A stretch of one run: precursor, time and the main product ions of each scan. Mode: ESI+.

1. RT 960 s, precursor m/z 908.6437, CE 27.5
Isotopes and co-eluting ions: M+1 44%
86.097:28 91.951:40 91.956:11 483.978:15 503.411:12 525.551:13 640.602:100 764.596:80 823.666:21

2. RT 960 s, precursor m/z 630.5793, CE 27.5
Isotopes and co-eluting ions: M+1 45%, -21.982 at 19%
91.954:24 319.769:9 492.104:10 630.581:100

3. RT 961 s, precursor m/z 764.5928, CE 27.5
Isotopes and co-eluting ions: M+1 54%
91.951:69 139.816:16 146.982:32 199.246:18 215.044:20 256.146:16 336.796:17 414.728:18 640.601:100

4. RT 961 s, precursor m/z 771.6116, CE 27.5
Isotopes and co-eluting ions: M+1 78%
91.951:84 178.922:32 184.074:54 581.164:31 771.608:100

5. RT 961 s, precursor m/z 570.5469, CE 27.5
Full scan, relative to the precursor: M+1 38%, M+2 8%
57.070:66 69.070:37 71.086:61 81.070:49 83.086:27 85.102:32 91.949:52 95.086:74 135.118:32 570.546:100

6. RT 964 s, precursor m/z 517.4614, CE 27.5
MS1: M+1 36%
57.070:6 82.954:6 91.950:13 121.881:6 149.124:6 407.785:6 517.463:100

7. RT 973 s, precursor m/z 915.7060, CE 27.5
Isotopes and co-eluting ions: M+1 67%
91.954:12 93.070:5 241.170:5 317.210:20 621.485:9 635.468:47 642.533:6 915.709:100

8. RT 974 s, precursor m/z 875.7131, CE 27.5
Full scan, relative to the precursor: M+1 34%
81.070:32 91.950:100 152.157:29 173.074:30 184.074:80 259.205:36 315.178:33 415.323:31 644.023:29 779.587:34

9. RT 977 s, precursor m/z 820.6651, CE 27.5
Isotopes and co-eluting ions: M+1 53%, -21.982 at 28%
76.056:1 91.953:2 151.047:1 184.074:2 414.181:1 537.133:1 820.667:100

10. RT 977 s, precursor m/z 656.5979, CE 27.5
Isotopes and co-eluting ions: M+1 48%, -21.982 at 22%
72.955:7 91.948:7 91.954:11 183.175:7 230.948:5 439.380:21 494.193:5 574.922:5 632.449:5 656.598:100

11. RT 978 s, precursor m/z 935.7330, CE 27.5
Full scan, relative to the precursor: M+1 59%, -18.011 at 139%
91.951:48 335.219:24 653.474:19 673.679:17 935.737:100

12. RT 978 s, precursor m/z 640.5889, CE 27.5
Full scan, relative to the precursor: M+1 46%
56.021:35 72.055:42 91.949:100 91.955:85 133.923:41 155.190:47

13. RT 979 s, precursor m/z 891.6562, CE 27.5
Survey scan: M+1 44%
63.908:9 86.096:18 91.954:15 146.982:24 325.755:10 498.362:10 640.603:100 764.599:49 823.668:13 836.014:11

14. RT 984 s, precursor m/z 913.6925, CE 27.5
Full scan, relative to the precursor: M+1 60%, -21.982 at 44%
72.053:10 91.949:25 91.955:18 95.992:9 215.953:10 317.210:39 633.446:25 635.459:33 763.727:12 913.693:100

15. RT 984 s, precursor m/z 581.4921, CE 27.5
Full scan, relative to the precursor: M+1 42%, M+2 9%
91.951:32 131.010:8 226.067:8 268.301:20 269.305:9 283.126:7 400.914:8 460.805:7 563.599:13 581.492:100

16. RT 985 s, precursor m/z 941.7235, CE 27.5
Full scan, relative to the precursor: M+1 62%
91.952:97 145.186:20 424.509:19 484.078:19 579.754:25 637.475:23 689.496:22 941.729:100

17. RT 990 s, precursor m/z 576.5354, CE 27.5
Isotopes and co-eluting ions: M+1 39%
56.071:21 61.039:20 81.875:25 91.952:100 167.070:27 186.242:27 563.197:29

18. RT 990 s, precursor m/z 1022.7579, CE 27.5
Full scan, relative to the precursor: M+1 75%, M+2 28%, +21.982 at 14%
91.949:42 133.101:16 195.121:15 219.175:28 245.969:14 385.274:100 420.325:28 658.103:19 804.578:24 919.463:16

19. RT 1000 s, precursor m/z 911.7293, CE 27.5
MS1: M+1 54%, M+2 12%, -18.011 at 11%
91.952:18 193.192:4 337.234:26 461.425:4 601.619:4 631.491:14 643.618:4 655.495:19 807.827:5 911.735:100

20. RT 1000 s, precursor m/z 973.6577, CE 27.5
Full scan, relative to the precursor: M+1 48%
86.097:20 91.949:14 91.955:8 146.982:14 309.278:8 622.771:5 654.618:100 778.611:70 837.681:17 868.864:6

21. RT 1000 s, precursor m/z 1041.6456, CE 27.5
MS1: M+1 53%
86.097:20 91.948:11 91.954:22 146.982:11 174.053:7 629.859:7 654.618:95 778.611:100 837.685:49 928.006:8

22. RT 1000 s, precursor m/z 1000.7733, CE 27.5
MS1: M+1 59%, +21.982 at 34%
71.086:43 91.953:100 219.175:43 640.946:31 641.587:48 694.305:29

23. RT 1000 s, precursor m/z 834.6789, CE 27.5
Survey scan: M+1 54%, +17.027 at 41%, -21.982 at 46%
59.983:6 63.993:6 65.088:5 91.948:13 91.954:25 184.074:54 310.938:7 587.476:8 667.141:8 834.682:100

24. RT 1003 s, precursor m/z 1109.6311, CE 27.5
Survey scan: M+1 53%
86.097:23 91.950:37 100.955:6 124.870:6 146.982:17 525.474:7 654.617:100 778.611:84 837.683:33

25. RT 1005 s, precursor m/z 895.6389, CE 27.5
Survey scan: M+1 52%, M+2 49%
86.097:21 91.951:36 137.067:6 146.982:16 153.116:6 184.074:8 654.619:100 778.610:71 791.529:7 837.685:20

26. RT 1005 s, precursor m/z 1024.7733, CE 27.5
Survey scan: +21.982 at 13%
71.086:67 85.102:80 91.949:90 91.955:57 206.247:30 219.176:65 258.244:31 502.700:29 665.586:100

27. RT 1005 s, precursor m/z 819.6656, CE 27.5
86.097:4 91.952:8 184.074:100 185.077:27 186.078:18 187.082:4

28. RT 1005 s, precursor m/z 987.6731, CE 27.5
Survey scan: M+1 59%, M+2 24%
69.879:10 86.097:15 91.953:49 128.135:10 146.983:11 448.952:10 483.202:10 560.793:12 654.620:100 778.609:46

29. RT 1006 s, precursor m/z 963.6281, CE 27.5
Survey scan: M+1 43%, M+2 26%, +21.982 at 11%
86.097:20 91.951:53 127.969:12 184.075:17 386.066:13 402.708:13 454.519:12 654.618:100 778.616:66 837.681:22

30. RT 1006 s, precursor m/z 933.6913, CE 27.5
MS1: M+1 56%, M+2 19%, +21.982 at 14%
65.365:31 84.784:31 91.953:100 107.777:34 137.413:35 149.412:32 170.778:36 265.835:35

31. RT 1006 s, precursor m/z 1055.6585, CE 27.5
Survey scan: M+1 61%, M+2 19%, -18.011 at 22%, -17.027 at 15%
86.097:21 91.949:49 91.955:22 196.128:14 201.989:15 230.213:16 654.619:98 778.613:100 837.676:51 938.041:15

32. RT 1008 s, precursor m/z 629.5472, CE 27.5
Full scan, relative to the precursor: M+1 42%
61.998:12 74.108:10 91.953:65 102.070:11 105.084:14 589.124:14 629.550:100

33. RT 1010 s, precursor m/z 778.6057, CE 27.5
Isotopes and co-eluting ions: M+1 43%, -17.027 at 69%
91.950:48 146.982:26 184.075:17 252.887:21 339.099:20 407.703:18 654.616:100 655.064:18 699.206:21 778.608:21

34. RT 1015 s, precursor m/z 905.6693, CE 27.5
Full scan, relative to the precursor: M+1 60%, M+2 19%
86.097:20 91.951:6 146.982:17 184.074:7 654.618:100 778.611:71 837.685:17

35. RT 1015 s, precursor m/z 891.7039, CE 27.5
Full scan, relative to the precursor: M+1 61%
91.953:20 184.074:8 291.195:10 566.459:8 609.452:7 611.463:14 613.486:11 635.466:10 640.595:9 891.708:100

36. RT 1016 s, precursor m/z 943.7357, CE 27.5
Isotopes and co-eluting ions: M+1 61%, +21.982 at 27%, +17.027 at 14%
89.039:18 91.951:98 314.317:26 328.105:21 365.120:20 457.742:21 540.540:25 776.467:24 879.109:28 943.725:100

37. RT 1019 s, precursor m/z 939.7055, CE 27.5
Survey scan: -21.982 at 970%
91.953:57 150.964:21 235.766:24 300.765:25 324.404:20 392.386:24 414.358:27 773.830:24 939.719:100

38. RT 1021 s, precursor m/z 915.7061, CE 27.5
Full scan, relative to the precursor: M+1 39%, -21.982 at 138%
81.071:9 91.949:18 91.955:16 107.083:9 297.779:8 317.210:33 489.193:11 635.466:38 854.442:9 915.709:100

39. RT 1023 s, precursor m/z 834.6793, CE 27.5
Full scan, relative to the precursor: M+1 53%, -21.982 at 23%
91.954:5 127.077:1 184.073:8 264.027:1 487.865:1 504.257:1 670.124:1 829.255:1 834.683:100

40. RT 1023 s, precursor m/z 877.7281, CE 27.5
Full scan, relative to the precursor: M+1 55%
81.070:58 91.953:100 107.086:29 133.102:30 182.903:26 223.931:29 239.105:26 326.871:34 453.184:37 597.487:32

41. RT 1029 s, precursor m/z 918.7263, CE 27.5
91.949:24 91.955:18 146.981:11 152.159:8 153.958:7 184.074:17 317.209:11 636.467:9 638.482:9 918.728:100

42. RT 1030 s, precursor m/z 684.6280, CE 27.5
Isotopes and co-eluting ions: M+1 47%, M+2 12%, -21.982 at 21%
61.029:3 76.070:4 91.952:23 107.912:4 182.790:5 195.867:5 235.180:5 279.230:5 387.017:6 684.629:100

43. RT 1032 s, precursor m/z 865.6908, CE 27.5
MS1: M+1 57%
68.068:12 91.950:70 91.969:15 183.208:15 312.719:18 329.332:14 340.158:14 377.150:14 609.436:18 865.694:100

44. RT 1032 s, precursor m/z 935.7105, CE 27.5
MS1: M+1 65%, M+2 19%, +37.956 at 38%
91.948:36 91.953:100 108.920:30 240.135:33 320.743:33 395.378:34 536.097:36 663.246:39 781.884:37 811.692:41

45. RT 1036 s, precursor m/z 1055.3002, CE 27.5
81.079:30 91.058:30 91.949:100 239.096:40 245.202:33 299.061:36 307.709:33 359.028:40 554.886:35 640.641:32

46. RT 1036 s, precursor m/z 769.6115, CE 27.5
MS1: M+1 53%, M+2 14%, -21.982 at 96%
91.948:6 91.955:8 94.095:3 113.062:3 237.833:3 357.727:4 769.613:100

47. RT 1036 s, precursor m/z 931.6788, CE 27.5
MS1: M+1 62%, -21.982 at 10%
90.925:22 91.954:100 144.099:26 570.006:30 844.596:33 896.899:32

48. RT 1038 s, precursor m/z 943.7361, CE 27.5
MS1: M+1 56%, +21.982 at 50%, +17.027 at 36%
65.948:15 91.949:41 91.955:27 238.255:16 560.509:17 585.530:19 943.741:100

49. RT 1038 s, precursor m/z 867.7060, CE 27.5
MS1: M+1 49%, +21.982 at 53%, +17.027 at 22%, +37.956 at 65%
91.949:46 91.955:43 138.855:17 184.074:100 223.745:21 392.163:22 537.286:20 628.995:20 688.392:19 867.695:72

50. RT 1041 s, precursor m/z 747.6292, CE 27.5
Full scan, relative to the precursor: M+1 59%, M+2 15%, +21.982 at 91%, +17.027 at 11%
91.952:100 202.888:23 233.119:80 260.139:22 459.921:20 658.065:23

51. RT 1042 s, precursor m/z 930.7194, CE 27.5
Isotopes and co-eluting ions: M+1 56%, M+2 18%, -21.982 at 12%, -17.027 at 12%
67.054:79 91.948:97 91.954:100 119.086:68 158.965:76 184.074:100 226.952:78 316.101:66 545.088:63 572.674:65

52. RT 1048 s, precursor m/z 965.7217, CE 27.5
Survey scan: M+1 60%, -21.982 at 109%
82.939:18 91.952:85 263.212:20 283.830:25 300.701:23 364.070:21 367.222:24 560.635:23 965.716:100

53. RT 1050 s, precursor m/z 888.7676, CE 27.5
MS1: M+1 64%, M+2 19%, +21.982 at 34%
68.989:21 91.952:100 107.086:22 140.817:21 405.346:23 573.491:29 597.494:28 757.433:24

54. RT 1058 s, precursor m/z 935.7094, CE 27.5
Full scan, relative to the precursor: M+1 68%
82.937:21 91.953:100 96.041:20 157.907:26 210.783:25 268.925:24 380.450:25 428.415:27 935.722:37

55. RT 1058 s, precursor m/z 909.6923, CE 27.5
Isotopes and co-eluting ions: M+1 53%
63.018:15 66.079:16 70.035:15 70.912:17 91.949:53 91.955:39 109.948:16 155.874:20 184.074:100 757.416:19

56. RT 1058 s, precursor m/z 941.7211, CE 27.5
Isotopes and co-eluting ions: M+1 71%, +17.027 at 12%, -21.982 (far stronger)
81.893:13 91.950:59 134.055:12 265.061:14 319.224:17 379.081:15 691.302:18 921.638:17 941.720:100

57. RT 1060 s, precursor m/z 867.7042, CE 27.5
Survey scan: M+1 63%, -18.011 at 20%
91.948:34 91.954:37 219.225:25 280.236:22 303.751:20 332.142:24 611.462:27 712.549:20 779.658:22 867.710:100

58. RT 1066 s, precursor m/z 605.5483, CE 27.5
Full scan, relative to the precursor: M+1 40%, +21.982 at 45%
78.935:11 91.949:23 91.955:19 93.037:19 101.030:10 147.158:13 414.719:15 605.543:100

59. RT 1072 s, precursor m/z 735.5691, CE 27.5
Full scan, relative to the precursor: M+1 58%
91.950:42 161.033:11 177.040:11 184.074:13 244.127:11 349.215:11 367.225:100 517.428:14 735.567:61

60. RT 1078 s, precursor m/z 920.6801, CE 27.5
91.951:100 95.086:26 162.811:19 239.262:22 522.537:24 609.041:21 793.597:32

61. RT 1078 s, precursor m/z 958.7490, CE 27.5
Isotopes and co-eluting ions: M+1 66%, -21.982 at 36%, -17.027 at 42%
67.054:38 81.070:32 91.949:52 91.954:56 93.070:37 95.086:30 531.325:29 587.837:34 647.503:100 777.950:34

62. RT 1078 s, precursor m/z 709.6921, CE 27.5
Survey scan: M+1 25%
60.056:67 91.949:100 182.826:42 209.178:31 248.800:31 274.219:30 292.956:34 293.699:32 300.863:40 405.258:34

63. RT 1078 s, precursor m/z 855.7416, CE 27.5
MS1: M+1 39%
81.070:68 91.950:49 93.070:60 95.086:100 109.102:62 121.101:46 123.117:49 184.073:66 261.223:61 599.501:93

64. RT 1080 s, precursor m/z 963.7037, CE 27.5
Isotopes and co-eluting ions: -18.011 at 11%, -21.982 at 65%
91.950:58 95.086:16 194.876:14 317.210:100 453.108:17 635.464:32 665.090:15 669.487:18 808.750:17 963.703:53

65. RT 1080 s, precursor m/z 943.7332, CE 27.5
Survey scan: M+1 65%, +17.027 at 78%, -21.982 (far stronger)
70.877:14 71.894:15 91.948:31 91.954:50 118.974:15 214.777:17 284.703:19 434.169:17 783.409:18 943.739:100

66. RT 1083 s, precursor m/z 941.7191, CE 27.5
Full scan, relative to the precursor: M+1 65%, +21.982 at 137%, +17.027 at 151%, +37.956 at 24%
91.951:76 95.995:13 613.472:20 744.359:16 941.731:100

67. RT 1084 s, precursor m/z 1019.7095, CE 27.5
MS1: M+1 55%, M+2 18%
91.948:100 291.754:61 333.733:53 350.401:57 357.159:49 638.109:59 900.650:64

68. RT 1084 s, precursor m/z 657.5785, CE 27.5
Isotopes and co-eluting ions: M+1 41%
91.951:61 128.923:13 164.120:11 173.008:12 317.999:12 380.733:14 477.394:15 657.579:100

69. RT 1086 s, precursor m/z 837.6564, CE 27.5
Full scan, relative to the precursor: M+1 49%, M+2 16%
91.948:7 91.954:15 131.879:5 350.790:5 382.954:5 398.768:5 441.284:5 522.340:6 654.617:8 837.659:100

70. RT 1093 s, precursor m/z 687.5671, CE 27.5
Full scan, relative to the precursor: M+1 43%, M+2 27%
69.889:24 91.949:33 91.954:48 106.035:22 164.209:26 282.869:25 301.215:67 319.225:100

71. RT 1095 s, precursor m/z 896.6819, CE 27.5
81.070:42 91.952:100 233.855:35 319.225:42 340.854:35 477.416:36 613.484:54 614.488:59 618.460:38 640.503:73

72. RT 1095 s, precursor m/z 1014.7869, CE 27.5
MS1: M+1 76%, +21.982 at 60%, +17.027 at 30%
91.948:17 91.954:13 184.074:13 206.028:8 282.280:100 284.939:7 290.989:8 310.311:47 321.391:8 946.680:8

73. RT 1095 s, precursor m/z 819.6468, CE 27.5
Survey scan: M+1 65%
91.948:50 91.955:80 248.856:29 283.859:29 403.892:36 594.877:46 627.149:39 697.218:34 761.365:29 819.644:100

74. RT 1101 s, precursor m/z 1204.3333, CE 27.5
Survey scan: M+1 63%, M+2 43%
83.913:18 91.952:100 239.096:27 437.876:22 610.234:21 1116.565:20

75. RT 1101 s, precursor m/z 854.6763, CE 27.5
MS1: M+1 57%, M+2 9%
60.056:89 91.952:100 96.982:22 184.074:29 262.299:24 790.974:24

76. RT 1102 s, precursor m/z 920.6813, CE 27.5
91.952:100 167.861:23 226.952:26 319.226:52 366.215:25 638.494:27 662.857:27

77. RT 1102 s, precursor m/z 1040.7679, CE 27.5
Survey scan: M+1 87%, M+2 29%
81.070:68 91.055:91 91.949:96 93.070:100 117.070:76 119.086:70 131.086:72 145.101:64 184.074:79 308.295:69

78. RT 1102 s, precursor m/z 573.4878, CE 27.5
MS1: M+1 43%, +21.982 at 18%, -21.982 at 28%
53.015:33 81.070:69 91.949:97 91.954:100 108.946:43 211.904:48 339.795:46 531.759:48

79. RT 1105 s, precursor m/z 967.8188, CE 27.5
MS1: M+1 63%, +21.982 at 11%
79.055:4 86.097:8 91.055:4 91.954:10 93.070:4 119.086:4 121.102:4 125.000:7 184.074:100 244.780:4

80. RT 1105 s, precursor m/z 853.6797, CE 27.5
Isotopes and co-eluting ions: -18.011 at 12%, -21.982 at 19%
91.948:78 91.954:100 159.973:36 218.079:36 287.805:38 421.716:38 680.306:42

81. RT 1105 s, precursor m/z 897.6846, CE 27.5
66.898:29 81.070:42 91.954:100 93.062:30 141.057:25 191.059:30 422.664:31 614.486:38 615.488:33 641.506:30

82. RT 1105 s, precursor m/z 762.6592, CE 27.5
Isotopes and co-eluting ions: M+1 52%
69.070:48 91.948:82 91.954:84 184.074:100 259.152:45 367.091:45 465.395:53 544.165:46 575.501:45 619.328:44

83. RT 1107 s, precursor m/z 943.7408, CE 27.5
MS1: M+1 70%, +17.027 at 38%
81.070:20 91.952:90 184.074:58 661.486:27 713.966:24 943.737:100

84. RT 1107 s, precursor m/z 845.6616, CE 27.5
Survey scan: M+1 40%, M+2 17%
81.070:17 82.910:17 91.951:58 184.074:40 425.071:16 473.455:18 565.422:17 845.667:100

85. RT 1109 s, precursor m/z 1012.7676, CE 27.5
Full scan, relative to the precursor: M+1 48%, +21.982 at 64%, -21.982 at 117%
91.948:38 91.953:87 119.087:32 120.967:100 200.773:28 300.022:34 402.240:47

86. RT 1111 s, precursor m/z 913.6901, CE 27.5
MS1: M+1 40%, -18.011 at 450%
64.094:20 91.948:42 91.954:81 289.178:100 355.850:23 519.851:23 913.689:94

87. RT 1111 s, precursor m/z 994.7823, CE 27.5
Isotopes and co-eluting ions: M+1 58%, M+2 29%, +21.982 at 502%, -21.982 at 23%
91.950:100 95.087:30 184.075:40 207.995:34 424.236:37 466.999:34

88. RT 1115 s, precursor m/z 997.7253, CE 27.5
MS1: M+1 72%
91.950:75 91.955:30 110.115:29 159.119:27 203.112:25 560.206:31 997.723:100

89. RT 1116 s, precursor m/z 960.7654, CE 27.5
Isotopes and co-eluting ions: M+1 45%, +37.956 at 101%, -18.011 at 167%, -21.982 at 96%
72.564:22 91.951:100 291.297:21 455.052:23

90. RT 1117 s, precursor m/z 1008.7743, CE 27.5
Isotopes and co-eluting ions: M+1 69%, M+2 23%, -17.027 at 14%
91.954:100 100.013:39 242.766:47 426.478:44 442.005:42 631.524:59 1006.344:51

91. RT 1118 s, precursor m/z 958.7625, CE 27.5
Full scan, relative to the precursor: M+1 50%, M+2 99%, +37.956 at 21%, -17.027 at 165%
91.950:100 117.867:33 199.004:35 326.195:35 361.280:33 903.668:40

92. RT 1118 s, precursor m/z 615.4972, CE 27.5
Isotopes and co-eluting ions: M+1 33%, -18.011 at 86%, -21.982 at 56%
81.070:100 91.954:60 139.983:60 491.192:78

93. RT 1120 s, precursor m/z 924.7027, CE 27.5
67.055:30 91.948:51 91.954:92 184.074:40 321.242:55 322.244:35 642.514:100 899.660:36

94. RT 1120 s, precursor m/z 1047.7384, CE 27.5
91.954:100 212.209:33 256.913:34 305.335:37 352.323:35 1047.725:60

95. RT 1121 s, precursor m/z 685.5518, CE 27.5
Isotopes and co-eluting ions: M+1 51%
50.066:11 91.950:47 91.955:23 131.947:14 288.735:14 317.210:100 367.830:15 685.550:40

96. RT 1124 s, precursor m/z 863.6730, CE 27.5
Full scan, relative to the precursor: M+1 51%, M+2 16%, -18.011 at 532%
91.952:27 159.975:8 289.178:100 326.016:10 355.991:9 583.434:15 607.434:16 863.678:94

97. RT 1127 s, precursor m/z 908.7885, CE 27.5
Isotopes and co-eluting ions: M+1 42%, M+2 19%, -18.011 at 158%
81.070:55 91.948:70 91.954:74 95.086:82 184.074:100 277.217:57 341.309:46 506.613:42 579.534:68 825.120:41

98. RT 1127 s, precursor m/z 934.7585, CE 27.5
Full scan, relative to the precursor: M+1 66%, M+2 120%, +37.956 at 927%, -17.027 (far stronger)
77.477:19 80.772:15 88.244:15 91.951:100 122.776:18 127.422:22 180.046:17 199.284:19

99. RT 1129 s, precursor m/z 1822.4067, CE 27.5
619.471:20 667.473:14 669.485:13 897.695:52 898.702:23 936.758:10 947.713:100 948.713:47 1054.423:9 1198.068:10

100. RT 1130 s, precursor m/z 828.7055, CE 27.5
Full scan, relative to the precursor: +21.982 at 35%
67.054:40 81.070:63 91.030:35 91.950:100 95.086:47 109.102:39 184.074:41 211.797:40 734.968:43 740.467:39

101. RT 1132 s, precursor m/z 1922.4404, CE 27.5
351.230:8 619.473:6 647.508:14 669.487:53 670.489:12 717.490:11 947.713:70 948.710:25 997.727:100 998.731:43

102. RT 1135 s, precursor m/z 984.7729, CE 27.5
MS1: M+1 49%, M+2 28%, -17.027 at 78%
71.095:17 83.087:17 91.951:100 110.874:21 183.116:19 192.067:16 202.914:17 277.808:20 614.016:20 729.841:20

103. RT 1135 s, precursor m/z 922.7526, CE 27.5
81.070:7 91.949:18 91.955:13 95.086:9 319.225:13 322.240:7 593.456:11 640.497:17 798.301:8 922.745:100

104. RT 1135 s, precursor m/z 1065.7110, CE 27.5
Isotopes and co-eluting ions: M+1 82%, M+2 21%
91.949:88 91.955:60 179.861:29 186.868:30 246.300:29 351.230:31 503.580:34 669.488:52 677.848:29 997.712:100

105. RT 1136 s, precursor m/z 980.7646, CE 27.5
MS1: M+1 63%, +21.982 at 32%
91.949:100 98.925:27 195.188:25 235.167:24 414.298:26

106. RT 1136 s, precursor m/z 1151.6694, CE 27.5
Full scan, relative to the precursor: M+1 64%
90.977:100 91.950:74 91.954:38 93.994:40 158.965:97 182.105:30 242.791:32 840.646:45 850.025:40 1116.245:40

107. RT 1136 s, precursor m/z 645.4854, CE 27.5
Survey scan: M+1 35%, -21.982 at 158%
64.926:26 64.965:26 79.054:35 91.951:100 93.070:54 95.086:33 128.977:26 252.163:34 275.242:30 347.714:32

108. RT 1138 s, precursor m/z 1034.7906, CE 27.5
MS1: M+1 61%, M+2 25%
86.897:12 91.949:100 91.956:40 119.926:16 208.012:16 293.264:14 573.963:15

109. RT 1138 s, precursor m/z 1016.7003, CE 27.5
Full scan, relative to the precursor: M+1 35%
76.993:22 91.950:100 108.962:27 183.815:23 229.896:23 336.924:24 450.047:23 509.930:23 669.014:25 948.715:71

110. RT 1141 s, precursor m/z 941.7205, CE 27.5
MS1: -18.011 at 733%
91.952:77 109.102:19 139.970:16 171.952:18 317.209:100 341.211:34 443.715:20 549.703:19 872.398:20 941.715:100

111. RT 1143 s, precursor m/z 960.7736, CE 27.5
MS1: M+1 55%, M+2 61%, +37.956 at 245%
83.086:33 91.951:100 95.086:47 109.102:34 396.243:37 487.183:39 525.925:47

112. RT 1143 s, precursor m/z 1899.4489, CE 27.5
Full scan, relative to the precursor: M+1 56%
578.906:33 645.486:45 688.389:33 792.524:38 865.788:34 947.720:100 947.919:36 948.737:36 973.731:87 1092.945:34

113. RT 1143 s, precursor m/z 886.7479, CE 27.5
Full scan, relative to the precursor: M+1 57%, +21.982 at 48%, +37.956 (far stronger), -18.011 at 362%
67.055:70 81.070:66 91.948:87 91.954:100 95.086:48 184.074:92 209.761:46 531.546:43 601.518:59 759.256:44

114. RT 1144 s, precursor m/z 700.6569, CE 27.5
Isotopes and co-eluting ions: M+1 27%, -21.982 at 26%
59.009:26 91.950:42 222.918:33 228.049:29 339.877:31 431.675:31 700.654:100

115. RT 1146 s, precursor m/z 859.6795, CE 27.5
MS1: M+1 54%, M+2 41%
91.950:30 91.956:8 184.074:100 185.077:14 531.519:8 559.470:10 859.689:31

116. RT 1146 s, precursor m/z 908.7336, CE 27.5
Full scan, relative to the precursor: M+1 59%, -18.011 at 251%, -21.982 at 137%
87.123:27 91.953:100 95.086:38 273.186:41 383.175:32 419.688:29 739.164:32 778.482:44 818.580:34

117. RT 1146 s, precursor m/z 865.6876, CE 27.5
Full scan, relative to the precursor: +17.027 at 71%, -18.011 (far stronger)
67.055:14 81.070:19 91.953:50 149.184:15 223.252:16 521.583:17 865.691:100

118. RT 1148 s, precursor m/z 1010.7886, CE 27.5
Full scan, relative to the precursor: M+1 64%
74.759:19 75.660:18 78.653:19 91.953:100 117.397:21 134.369:22 715.267:22

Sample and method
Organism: Mus musculus
Instrument: Thermo Q Exactive Orbitrap
Sample: material: blood plasma; treatment: vehicle; medium: control diet; sample source: Plasma; diet: ctrl; chromatography: Reversed phase; Thermo Acclaim C30 (150 x 2.1mm,3um)
Project: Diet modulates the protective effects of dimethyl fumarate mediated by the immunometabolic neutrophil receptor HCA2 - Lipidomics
